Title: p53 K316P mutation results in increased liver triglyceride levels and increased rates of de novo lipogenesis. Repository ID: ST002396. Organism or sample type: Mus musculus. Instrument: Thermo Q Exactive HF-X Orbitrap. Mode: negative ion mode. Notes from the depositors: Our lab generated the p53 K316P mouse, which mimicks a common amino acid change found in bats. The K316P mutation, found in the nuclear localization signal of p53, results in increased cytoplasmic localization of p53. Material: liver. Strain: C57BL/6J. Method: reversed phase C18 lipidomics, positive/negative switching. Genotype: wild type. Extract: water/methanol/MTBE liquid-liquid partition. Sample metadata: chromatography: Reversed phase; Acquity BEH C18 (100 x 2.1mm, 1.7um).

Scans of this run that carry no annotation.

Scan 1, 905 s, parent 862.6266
67.9572 (342), 78.0915 (329), 213.0148 (999), 531.6635 (403), 565.5850 (388), 675.2861 (407), 771.3710 (428)

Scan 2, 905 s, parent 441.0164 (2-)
53.4355 (70), 60.8337 (136), 96.9589 (238), 99.5542 (83), 105.3150 (68), 123.4715 (65), 156.8228 (75), 215.6556 (434), 262.4922 (86), 441.0179 (999)

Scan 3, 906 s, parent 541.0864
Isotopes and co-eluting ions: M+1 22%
52.9067 (23), 71.9862 (26), 83.9158 (26), 182.1852 (30), 195.0234 (73), 213.0143 (454), 222.1517 (29), 257.0044 (46), 400.4669 (34), 497.0964 (999)

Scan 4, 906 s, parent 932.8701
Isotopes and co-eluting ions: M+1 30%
125.0847 (910), 129.8917 (802), 185.0408 (999), 286.7653 (922)

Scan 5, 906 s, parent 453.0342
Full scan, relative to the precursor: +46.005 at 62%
61.0157 (144), 88.8646 (81), 143.0101 (233), 213.0141 (406), 302.2423 (218), 453.0348 (999)

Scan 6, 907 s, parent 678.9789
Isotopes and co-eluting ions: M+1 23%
61.0077 (72), 64.0358 (41), 148.9315 (37), 166.9919 (999), 185.9907 (33), 302.2336 (62), 314.9864 (161), 516.2604 (34), 625.5720 (48), 678.9804 (133)

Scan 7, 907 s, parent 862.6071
61.0114 (437), 61.0145 (999), 203.1527 (415), 213.0137 (767)

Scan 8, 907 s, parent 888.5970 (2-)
138.6362 (211), 140.4633 (203), 174.5469 (218), 199.1698 (241), 227.2004 (999), 304.0265 (247), 394.9192 (231), 774.5004 (353), 1462.2549 (247)

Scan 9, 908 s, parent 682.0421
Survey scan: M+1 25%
61.0030 (563), 61.0059 (362), 88.8736 (321), 143.8780 (368), 210.8952 (340), 213.0155 (418), 453.0333 (999), 464.5192 (297), 513.5985 (313), 682.0429 (500)

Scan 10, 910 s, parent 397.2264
61.0059 (89), 61.0089 (105), 96.9591 (458), 98.0279 (85), 128.8867 (81), 254.9441 (74), 339.2033 (79), 397.2262 (999)

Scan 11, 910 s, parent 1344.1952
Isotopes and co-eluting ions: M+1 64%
148.1268 (847), 193.1397 (791), 199.0489 (730), 271.0114 (805), 362.9044 (795), 389.8799 (698), 516.0112 (896), 705.2180 (999)

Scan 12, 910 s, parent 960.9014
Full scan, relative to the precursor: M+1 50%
194.8014 (855), 231.0296 (883), 250.7473 (716), 703.9046 (999)

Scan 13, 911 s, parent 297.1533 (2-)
61.0054 (20), 61.0085 (34), 144.9635 (22), 183.0116 (101), 183.1373 (25), 228.9891 (37), 248.9966 (32), 256.9844 (76), 276.9901 (63), 297.1527 (999)

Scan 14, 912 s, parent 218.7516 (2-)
60.7503 (309), 65.7190 (209), 132.9898 (243), 135.0035 (185), 170.9867 (396), 178.9912 (671), 198.9808 (999), 198.9990 (648), 216.6703 (751), 216.7289 (196)

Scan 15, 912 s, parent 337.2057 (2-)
52.9645 (39), 61.0080 (69), 96.9590 (340), 245.3727 (38), 266.9876 (76), 276.9894 (50), 296.9929 (63), 302.2372 (65), 316.9801 (177), 337.2063 (999)

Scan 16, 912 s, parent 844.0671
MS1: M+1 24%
61.0035 (999), 97.8972 (535), 122.0920 (537), 283.0770 (537), 316.0344 (533), 316.6674 (551), 414.3987 (625), 447.7408 (497), 532.9646 (533), 685.7526 (589)

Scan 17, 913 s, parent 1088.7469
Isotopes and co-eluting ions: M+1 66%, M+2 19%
143.1179 (602), 155.0816 (309), 197.1289 (944), 217.0053 (292), 217.0266 (999), 256.2039 (474), 282.1840 (338), 544.4035 (291), 641.3334 (349), 654.1238 (314)

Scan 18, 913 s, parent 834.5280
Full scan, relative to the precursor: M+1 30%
61.0058 (770), 61.0086 (826), 98.0960 (707), 152.9953 (723), 236.8089 (652), 283.2648 (999), 302.1856 (895), 342.3507 (651), 439.9534 (707), 712.7490 (650)

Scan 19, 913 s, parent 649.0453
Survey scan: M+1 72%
61.0082 (318), 180.9686 (121), 302.1928 (281), 435.0259 (242), 465.6841 (133), 649.0456 (999)

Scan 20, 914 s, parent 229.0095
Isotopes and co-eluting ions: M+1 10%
229.0094 (999)

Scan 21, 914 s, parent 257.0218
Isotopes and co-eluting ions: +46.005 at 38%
53.0145 (96), 61.0137 (233), 92.9941 (101), 213.0142 (999), 216.9895 (231), 221.8416 (118), 224.0482 (110), 228.9883 (150), 257.0212 (637)

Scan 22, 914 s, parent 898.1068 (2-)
183.1181 (218), 193.8340 (203), 215.7797 (295), 216.6298 (999), 227.2013 (678), 495.7695 (253), 679.4161 (326), 679.9052 (281)

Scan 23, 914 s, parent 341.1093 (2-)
59.0127 (589), 71.0125 (357), 89.0233 (999), 101.0232 (314), 113.0231 (261), 119.0336 (308), 179.0553 (204), 216.6053 (190), 216.6310 (278), 300.9881 (250)

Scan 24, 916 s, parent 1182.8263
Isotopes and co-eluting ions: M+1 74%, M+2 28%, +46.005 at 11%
143.1179 (756), 197.1299 (999), 335.8162 (688), 697.0684 (735)

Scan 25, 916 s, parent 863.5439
72.0492 (372), 213.0139 (999), 217.1948 (798), 217.2170 (729), 249.1301 (356)

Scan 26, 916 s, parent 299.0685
116.9948 (58), 213.0154 (107), 217.1987 (176), 232.9863 (83), 238.9935 (94), 253.2532 (62), 257.0216 (999), 259.0003 (55), 278.9850 (505), 299.0689 (495)

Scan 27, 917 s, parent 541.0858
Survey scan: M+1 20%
50.9364 (36), 64.9187 (34), 93.0629 (36), 144.9635 (50), 195.0234 (71), 213.0143 (778), 394.2585 (46), 457.4451 (49), 487.2396 (35), 497.0956 (999)

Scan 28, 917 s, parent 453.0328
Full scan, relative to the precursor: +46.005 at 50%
60.9620 (221), 64.9338 (91), 92.9945 (86), 112.9849 (78), 143.0104 (378), 213.0143 (579), 214.9079 (217), 214.9330 (586), 302.2298 (185), 453.0351 (999)

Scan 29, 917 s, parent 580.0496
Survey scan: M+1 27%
60.9610 (89), 96.0662 (55), 122.0199 (53), 129.1402 (53), 134.9569 (54), 214.9041 (303), 214.9300 (173), 331.1910 (59), 367.0343 (111), 580.0488 (999)

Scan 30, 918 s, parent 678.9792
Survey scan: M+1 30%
61.0058 (45), 61.0087 (39), 102.0428 (29), 107.9052 (32), 166.9919 (999), 314.9863 (159), 482.7223 (34), 678.9796 (151)
